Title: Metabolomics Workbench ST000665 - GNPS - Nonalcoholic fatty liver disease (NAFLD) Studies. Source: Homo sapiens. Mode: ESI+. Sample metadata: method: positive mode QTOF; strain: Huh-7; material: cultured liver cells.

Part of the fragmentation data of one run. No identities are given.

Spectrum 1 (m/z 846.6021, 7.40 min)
184.0732  13, 705.5749  7, 788.6127  100

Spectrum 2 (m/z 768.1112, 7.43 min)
164.0066  4, 341.3032  12, 579.5341  30, 579.5735  4, 605.5514  8, 606.5552  5, 627.5303  100, 629.5590  3, 725.5099  4, 725.5351  2

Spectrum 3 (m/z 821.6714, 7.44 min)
184.0740  15, 185.0756  2, 680.5634  3, 762.6002  9, 763.6012  100, 812.6121  3

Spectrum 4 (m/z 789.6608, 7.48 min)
86.0971  3, 124.9995  9, 184.0725  100, 184.9624  5, 185.0752  38, 524.3704  3, 525.3721  4, 606.5503  3, 787.0883  16

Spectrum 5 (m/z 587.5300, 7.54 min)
285.2421  3, 286.2445  6, 287.2489  8, 288.2510  3, 311.2588  5, 312.2594  12, 313.2679  23, 314.2733  35, 315.2782  30, 316.2814  16, 339.2865  3, 340.2909  7, 341.2973  10, 342.2978  6, 550.4899  7, 551.4919  5, 552.4956  100, 570.5057  9, 587.5263  46

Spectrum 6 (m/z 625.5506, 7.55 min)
59.0631  58, 135.1204  2, 265.2455  1, 299.2604  1, 301.2665  2, 311.2580  10, 325.2718  2, 326.2766  2, 327.2781  3, 328.2821  2, 339.2885  12, 340.2923  3, 342.3001  2, 575.5067  7, 588.5151  2, 590.5124  6, 607.5502  2, 608.5158  4, 608.5609  2, 623.5433  2, 625.5491  100

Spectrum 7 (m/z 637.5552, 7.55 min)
121.1031  4, 137.1334  2, 176.1528  2, 206.1956  2, 238.2281  2, 263.2254  2, 265.2551  3, 272.2453  5, 289.2470  3, 290.2540  8, 291.2584  2, 292.2600  2, 309.2445  2, 311.2563  14, 312.2600  29, 313.2640  31, 314.2727  20, 315.2765  6, 316.2839  4, 336.2555  3, 337.2725  10, 338.2729  13, 339.2733  3, 339.2900  11, 340.2919  19, 341.2974  8, 342.2987  2, 363.2937  3, 364.2897  7, 365.2957  7, 366.3017  7, 600.4985  3, 601.5255  2, 602.5143  58, 620.5219  38, 637.5462  100

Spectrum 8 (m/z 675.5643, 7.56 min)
59.0626  35, 184.0768  1, 459.5313  2, 615.4819  6, 673.4373  1, 675.5617  100

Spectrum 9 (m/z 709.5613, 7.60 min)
89.0624  4, 133.0889  7, 290.2496  3, 321.2200  4, 336.1879  4, 345.2260  3, 364.2994  7, 385.2794  6, 386.2766  8, 437.3246  3, 496.2863  5, 504.3355  4, 506.3557  11, 507.3577  3, 532.3754  3, 550.4876  5, 551.3406  3, 552.3038  2, 575.4897  7, 576.5068  11, 608.3802  10, 608.4034  4, 627.4911  15, 649.4183  4, 649.4440  9, 649.4711  6, 649.5039  5, 663.4609  3, 664.4512  34, 664.4929  3, 674.5061  4, 674.5741  6, 689.5040  13, 692.5215  6, 692.5473  5, 709.5571  100

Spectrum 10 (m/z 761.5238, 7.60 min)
125.0001  2, 184.0741  100, 185.0770  11, 195.0364  16, 619.5630  4, 620.5672  53

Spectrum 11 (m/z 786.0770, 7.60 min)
124.9997  3, 184.0741  100, 185.0765  3, 643.5665  2, 644.5649  30, 645.5667  7

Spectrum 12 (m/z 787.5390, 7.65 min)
116.9684  3, 124.9989  2, 184.0733  100, 185.0761  8, 195.0360  50, 646.5734  3, 787.5283  3

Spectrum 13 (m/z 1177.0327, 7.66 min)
311.2569  16, 313.2728  18, 339.2897  33, 549.4866  21, 567.4971  3, 575.5021  37, 584.5233  34, 593.5142  9, 610.5394  100, 1177.0297  18

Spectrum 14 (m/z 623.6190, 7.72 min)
59.0632  38, 275.2374  1, 281.2947  1, 282.2777  2, 299.2576  3, 299.3042  1, 300.2617  2, 309.3236  1, 310.3106  3, 311.2584  1, 313.2735  6, 314.2763  5, 327.3340  1, 339.2904  1, 349.2744  1, 350.2770  1, 364.2890  1, 565.5639  15, 588.5065  6, 606.5184  2, 621.6270  1, 623.6152  100

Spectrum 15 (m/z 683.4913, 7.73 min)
441.2024  2, 496.2691  3, 497.2716  10, 498.2728  8, 552.3279  2, 553.3299  9, 554.3379  14, 609.3889  6, 610.3974  25, 665.4598  5, 666.4613  100, 683.4898  12

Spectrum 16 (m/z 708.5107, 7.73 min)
144.1033  2, 383.1448  2, 439.2010  5, 495.2650  18, 551.2990  2, 551.3281  21, 565.5674  3, 607.3864  35, 663.4471  76, 708.5098  100

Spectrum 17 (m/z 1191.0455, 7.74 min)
299.2586  9, 311.2586  10, 313.2737  29, 325.2734  2, 327.2886  3, 337.2735  6, 339.2881  34, 563.5018  35, 571.5635  2, 572.5742  4, 575.5023  46, 581.5061  7, 593.5152  7, 598.5359  60, 610.5400  100, 624.6224  4, 625.6242  4, 636.5499  6, 1191.0509  24

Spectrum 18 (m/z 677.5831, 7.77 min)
59.0627  35, 282.2815  1, 299.3073  1, 309.3318  1, 310.3111  2, 552.3333  1, 565.5709  1, 579.5192  2, 677.5792  100

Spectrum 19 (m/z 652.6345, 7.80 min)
281.2951  6, 282.2791  13, 299.3061  8, 309.3278  7, 310.3105  12, 327.3377  8, 565.5663  100, 652.6307  39

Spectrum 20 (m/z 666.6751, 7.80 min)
59.0632  3, 281.2977  4, 282.2843  11, 283.2835  8, 284.2830  3, 299.3058  3, 300.3096  4, 301.3123  3, 309.3306  3, 310.3222  9, 311.3168  9, 312.3177  4, 327.3415  3, 328.3413  4, 329.3466  3, 565.5638  13, 566.5692  34, 567.5715  100, 664.3644  2, 666.6778  55

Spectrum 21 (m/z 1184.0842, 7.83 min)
565.5655  100, 603.4941  14, 1184.0698  11

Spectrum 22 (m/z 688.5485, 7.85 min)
133.1006  2, 135.1183  2, 149.0247  15, 215.1832  2, 229.1958  2, 265.2541  4, 271.2417  2, 296.2464  5, 313.2597  9, 314.2618  12, 315.2652  6, 337.2788  3, 339.2901  62, 340.2930  100, 341.2963  53, 363.2827  4, 364.2935  6, 365.3015  7, 366.3141  3, 367.3150  4, 387.2898  7, 388.2928  13, 389.2943  11, 393.3723  4, 541.3846  2, 601.5269  3, 653.5441  29, 670.5442  4, 671.5458  78

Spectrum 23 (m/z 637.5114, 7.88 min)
245.2263  2, 263.2364  3, 264.2410  2, 271.2428  3, 272.2455  3, 289.2518  4, 290.2567  5, 311.2581  2, 312.2632  2, 313.2743  45, 314.2781  40, 337.2748  16, 338.2774  18, 339.2898  50, 340.2930  56, 363.2895  7, 364.2929  9, 365.3056  2, 366.3088  3, 601.5194  3, 602.5207  100, 620.5323  23

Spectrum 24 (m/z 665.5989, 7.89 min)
59.0631  100, 282.2752  5, 282.2906  5, 283.2816  7, 299.3033  6, 310.3154  9, 311.2562  5, 311.3136  5, 312.2616  10, 313.2662  9, 314.2618  4, 327.3372  5, 328.3482  5, 338.2749  4, 339.2880  19, 340.2918  20, 341.2968  22, 342.2950  9, 363.2886  6, 364.2906  13, 365.2959  23, 366.3008  9, 367.3039  4, 392.3211  3, 393.3257  7, 394.3306  5, 552.3265  6, 565.5642  17, 566.5670  91, 609.4055  10, 628.5352  4, 629.5334  3, 630.5417  73, 647.6144  10, 648.5537  70, 656.8946  8

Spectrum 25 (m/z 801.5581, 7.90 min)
116.9680  3, 184.0733  100, 185.0768  4, 195.0359  61, 660.5935  6

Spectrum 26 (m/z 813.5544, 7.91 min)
86.0983  3, 125.0004  7, 184.0739  100, 184.9629  3, 195.0363  7, 795.6711  18, 811.0724  11

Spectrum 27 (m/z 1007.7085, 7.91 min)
184.0737  14, 813.6807  100, 1007.7083  21

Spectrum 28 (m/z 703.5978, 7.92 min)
59.0625  93, 184.0733  100, 630.4822  5

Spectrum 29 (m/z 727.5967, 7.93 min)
59.0625  13, 295.1955  18, 313.2045  5, 313.2755  2, 607.4598  30, 642.5051  2, 667.4800  100, 668.4970  6, 727.5923  91

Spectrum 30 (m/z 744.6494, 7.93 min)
83.0863  2, 100.1127  26, 184.0740  7, 603.5327  86, 629.5453  3, 684.4894  6, 744.6446  100

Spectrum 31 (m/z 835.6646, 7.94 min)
217.0172  1, 641.5086  6, 652.5964  15, 776.5879  27, 832.9779  1, 835.6602  100

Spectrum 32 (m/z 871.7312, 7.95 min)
184.0729  17, 811.6503  2, 813.6796  100, 871.7278  16

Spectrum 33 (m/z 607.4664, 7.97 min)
236.2330  3, 248.2331  5, 262.2625  3, 313.2761  8, 325.2784  18, 327.2848  5, 339.2887  38, 339.3221  1, 371.0567  10, 383.1455  6, 439.2092  8, 495.2532  14, 518.4634  5, 530.4732  3, 551.3135  25, 589.5121  33, 589.5652  23, 589.6169  3, 607.4634  100

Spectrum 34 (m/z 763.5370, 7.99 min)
116.9679  5, 184.0737  100, 185.0774  19, 186.0796  3, 195.0362  77, 761.1360  4

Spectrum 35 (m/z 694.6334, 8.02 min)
83.0867  4, 100.1136  64, 321.2107  3, 322.2122  3, 579.5338  18, 634.4787  10, 694.6324  100

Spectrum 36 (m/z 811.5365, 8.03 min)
184.0737  49, 185.0772  2, 217.0185  49, 612.5904  2, 617.5074  100, 627.5883  2, 628.5372  7, 628.5899  10, 631.6166  6, 670.5815  3, 752.5269  7, 752.5841  28, 793.6694  17, 811.5284  28

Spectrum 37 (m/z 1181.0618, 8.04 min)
313.2733  44, 339.2884  23, 551.5009  44, 569.5096  5, 577.5156  63, 586.5393  29, 595.5310  13, 612.5552  100, 1181.0596  22

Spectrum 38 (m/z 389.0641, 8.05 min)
116.9683  30, 134.9785  5, 152.9893  2, 195.0362  100, 371.0548  17, 389.0631  7

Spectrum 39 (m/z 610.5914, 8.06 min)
135.1203  4, 237.2181  3, 310.3096  5, 311.2584  50, 313.2760  21, 337.2669  2, 339.2886  96, 341.3047  3, 355.0539  2, 355.0804  2, 565.5447  8, 575.4999  100, 592.5560  3, 593.5258  5, 593.5961  7

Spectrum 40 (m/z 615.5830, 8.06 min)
313.2719  9, 314.2758  20, 315.2795  22, 316.2823  12, 339.2870  6, 340.2923  17, 341.2950  20, 342.2968  14, 578.5196  7, 579.5253  5, 580.5265  100, 598.5340  7
